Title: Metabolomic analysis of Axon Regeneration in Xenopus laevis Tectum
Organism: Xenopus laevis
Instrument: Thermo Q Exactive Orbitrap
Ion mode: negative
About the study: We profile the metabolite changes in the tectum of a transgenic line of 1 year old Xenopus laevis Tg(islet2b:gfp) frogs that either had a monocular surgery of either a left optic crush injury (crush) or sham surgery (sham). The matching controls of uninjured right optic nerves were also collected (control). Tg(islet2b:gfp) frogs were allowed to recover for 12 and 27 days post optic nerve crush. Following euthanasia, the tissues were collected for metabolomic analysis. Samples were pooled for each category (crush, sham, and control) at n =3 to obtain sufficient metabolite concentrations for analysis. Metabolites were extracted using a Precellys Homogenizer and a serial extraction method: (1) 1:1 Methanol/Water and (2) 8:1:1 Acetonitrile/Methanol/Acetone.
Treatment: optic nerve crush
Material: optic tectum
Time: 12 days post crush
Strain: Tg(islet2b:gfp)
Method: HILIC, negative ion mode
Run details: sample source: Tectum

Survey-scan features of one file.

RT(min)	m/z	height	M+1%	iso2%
0.52	362.970	5.9e3	-	-
0.52	210.884	5.9e3	-	-
0.52	124.954	5.5e3	-	-
0.52	194.855	5.2e3	-	-
0.52	91.006	5.0e3	-	-
0.52	233.827	4.3e3	-	-
0.52	130.992	4.1e3	-	-
0.53	227.794	4.3e4	-	-
0.53	68.994	3.9e4	-	-
0.53	169.833	2.5e4	-	-
0.53	267.748	7.3e3	-	-
0.53	180.989	6.6e3	-	-
0.57	105.959	3.7e4	-	-
0.57	87.716	6.3e3	-	-
0.57	181.860	5.5e3	-	-
0.57	139.896	5.1e3	-	-
0.57	81.977	4.4e3	-	-
0.57	87.716	3.5e3	-	-
0.57	236.081	3.3e3	-	-
0.59	159.869	4.0e4	-	-
0.59	125.899	2.4e4	-	-
0.59	171.831	9.9e3	-	-
0.59	595.326	3.6e3	-	-
0.60	186.103	5.3e4	10	-
0.60	138.005	3.5e4	-	-
0.60	391.189	3.2e4	31	-
0.60	146.938	3.2e4	-	-
0.60	298.943	3.1e4	-	-
0.60	118.004	2.7e4	-	-
0.60	224.803	2.6e4	-	-
0.60	135.970	2.6e4	-	-
0.60	383.157	1.9e4	-	-
0.60	345.184	1.6e4	-	-
0.60	382.164	1.5e4	-	-
0.60	125.898	1.4e4	-	-
0.60	249.099	9.0e3	-	-
0.60	368.084	8.4e3	-	-
0.60	321.103	7.8e3	-	-
0.60	224.077	7.0e3	-	-
0.60	472.038	6.2e3	-	-
0.60	231.071	6.1e3	-	-
0.60	209.061	6.0e3	-	-
0.60	245.989	5.8e3	-	-
0.60	277.131	5.8e3	-	-
0.60	259.816	5.6e3	-	-
0.60	408.179	5.5e3	-	-
0.60	264.136	4.7e3	-	-
0.60	215.138	4.6e3	-	-
0.60	219.090	3.8e3	-	-
0.60	249.942	3.3e3	-	-
0.62	87.718	4.6e3	-	-
0.64	138.005	2.9e4	-	-
0.64	173.084	1.4e4	-	-
0.64	132.869	1.1e4	-	-
0.64	100.904	5.8e3	-	-
0.64	156.872	2.7e3	-	-
0.66	87.720	4.5e3	-	-
0.67	181.860	3.9e3	-	-
0.69	142.896	2.3e4	-	-
0.69	180.878	1.1e4	-	-
0.69	332.922	5.2e3	-	-
0.69	195.805	3.0e3	-	-
0.69	159.886	2.7e3	-	-
0.71	266.151	4.7e3	-	-
0.73	138.859	5.8e4	-	-
0.73	128.959	4.5e4	-	-
0.73	180.972	4.2e4	-	-
0.73	137.008	4.1e4	-	-
0.73	325.184	2.0e4	-	-
0.73	336.859	1.9e4	-	-
0.73	196.947	1.5e4	-	-
0.73	311.169	1.3e4	-	-
0.73	170.943	6.8e3	-	-
0.73	188.045	6.0e3	-	-
0.73	162.902	6.0e3	-	-
0.73	182.996	5.1e3	-	-
0.73	126.979	3.8e3	-	-
0.73	164.899	3.4e3	-	-
0.73	352.854	3.3e3	-	-
0.76	198.808	2.3e4	-	-
0.76	244.807	1.7e4	-	-
0.76	289.744	1.7e4	-	-
0.76	287.747	1.5e4	-	-
0.76	291.741	5.6e3	-	-
0.80	220.814	4.5e4	-	-
0.80	218.817	3.7e4	-	-
0.80	191.855	2.6e4	-	-
0.80	224.803	2.0e4	-	-
0.80	197.802	1.5e4	-	-
0.80	222.811	1.3e4	-	-
0.80	243.755	9.6e3	-	-
0.80	259.816	9.2e3	-	-
0.80	224.827	6.6e3	-	-
0.80	143.864	5.2e3	-	-
0.80	271.136	4.3e3	-	-
0.80	216.877	4.0e3	-	-
0.80	490.072	3.7e3	-	-
0.80	162.833	3.1e3	-	-
0.80	197.800	3.1e3	-	-
0.80	123.910	2.3e3	-	-
0.81	137.008	5.6e4	-	-
0.81	128.959	4.7e4	-	-
0.81	209.833	4.6e4	-	-
0.81	148.006	3.7e4	-	-
0.81	253.773	3.4e4	-	-
0.81	146.938	3.3e4	-	-
0.81	230.766	3.3e4	-	-
0.81	257.819	3.1e4	-	-
0.81	189.931	3.1e4	-	-
0.81	248.961	3.1e4	-	-
0.81	255.771	3.1e4	-	-
0.81	183.848	3.0e4	-	-
0.81	232.764	2.7e4	-	-
0.81	126.880	2.6e4	-	-
0.81	255.822	2.4e4	-	-
0.81	257.768	2.2e4	-	-
0.81	234.761	2.1e4	-	-
0.81	185.845	2.0e4	-	-
0.81	336.859	1.8e4	-	-
0.81	129.975	1.7e4	-	-
0.81	326.830	1.7e4	-	-
0.81	185.865	1.7e4	-	-
0.81	231.932	1.6e4	-	-
0.81	179.902	1.5e4	-	-
0.81	258.916	1.4e4	-	-
0.81	316.948	1.3e4	-	-
0.81	128.877	1.3e4	-	-
0.81	235.926	1.2e4	-	-
0.81	188.933	1.2e4	-	-
0.81	174.864	1.2e4	-	-
0.81	141.867	1.1e4	-	-
0.81	159.878	1.1e4	-	-
0.81	197.889	9.8e3	-	-
0.81	87.002	9.6e3	-	-
0.81	203.844	9.4e3	-	-
0.81	316.801	9.1e3	-	-
0.81	171.870	8.7e3	-	-
0.81	210.867	8.6e3	-	-
0.81	236.759	8.0e3	-	-
0.81	161.849	7.5e3	-	-
0.81	339.200	6.8e3	-	-
0.81	231.071	6.5e3	-	-
0.81	298.741	5.9e3	-	-
0.81	165.902	5.6e3	-	-
0.81	187.005	5.5e3	-	-
0.81	789.457	5.2e3	-	-
0.81	215.073	4.9e3	-	-
0.81	182.874	4.7e3	-	-
0.81	179.841	4.6e3	-	-
0.81	293.180	4.4e3	-	-
0.81	87.718	3.9e3	-	-
0.81	87.720	3.6e3	-	-
0.81	161.864	2.4e3	-	-
0.81	167.900	2.4e3	-	-
0.81	278.777	2.3e3	-	-
0.83	226.978	2.6e4	-	-
0.85	121.912	6.5e3	-	-
0.85	438.244	5.6e3	-	-
0.85	594.322	5.2e3	30	-
0.85	498.280	4.4e3	-	-
0.85	484.265	2.9e3	-	-
0.88	139.001	2.9e4	-	-
0.88	92.006	2.2e4	-	-
0.90	187.041	5.1e4	-	-
0.90	265.148	3.0e4	-	-
0.90	186.045	1.2e4	-	-
0.90	206.789	6.3e3	-	-
0.90	177.844	4.4e3	-	-
0.90	245.752	3.5e3	-	-
0.90	187.862	2.3e3	-	-
0.92	287.747	1.4e4	-	-
0.92	241.758	1.3e4	-	-
0.92	243.755	9.7e3	-	-
0.92	208.786	3.4e3	-	-
0.92	125.872	2.9e3	-	-
0.94	289.744	1.7e4	-	-
0.94	239.760	8.1e3	-	-
0.95	318.737	7.1e3	-	-
0.97	172.867	5.7e4	-	-
0.97	218.817	4.3e4	-	-
0.97	220.814	4.1e4	-	-
0.97	183.848	4.1e4	-	-
0.97	161.842	3.9e4	-	-
0.97	68.994	3.9e4	-	-
0.97	180.972	2.7e4	-	-
0.97	191.000	2.4e4	-	-
0.97	146.938	2.4e4	-	-
0.97	126.880	2.3e4	-	-
0.97	185.845	2.2e4	-	-
0.97	128.959	2.1e4	-	-
0.97	255.822	2.0e4	-	-
0.97	186.001	1.7e4	-	-
0.97	316.739	1.5e4	-	-
0.97	126.904	1.4e4	-	-
0.97	128.877	1.2e4	-	-
0.97	258.916	1.2e4	-	-
0.97	182.896	1.1e4	-	-
0.97	247.810	1.0e4	-	-
0.97	252.778	8.5e3	-	-
0.97	297.153	7.5e3	-	-
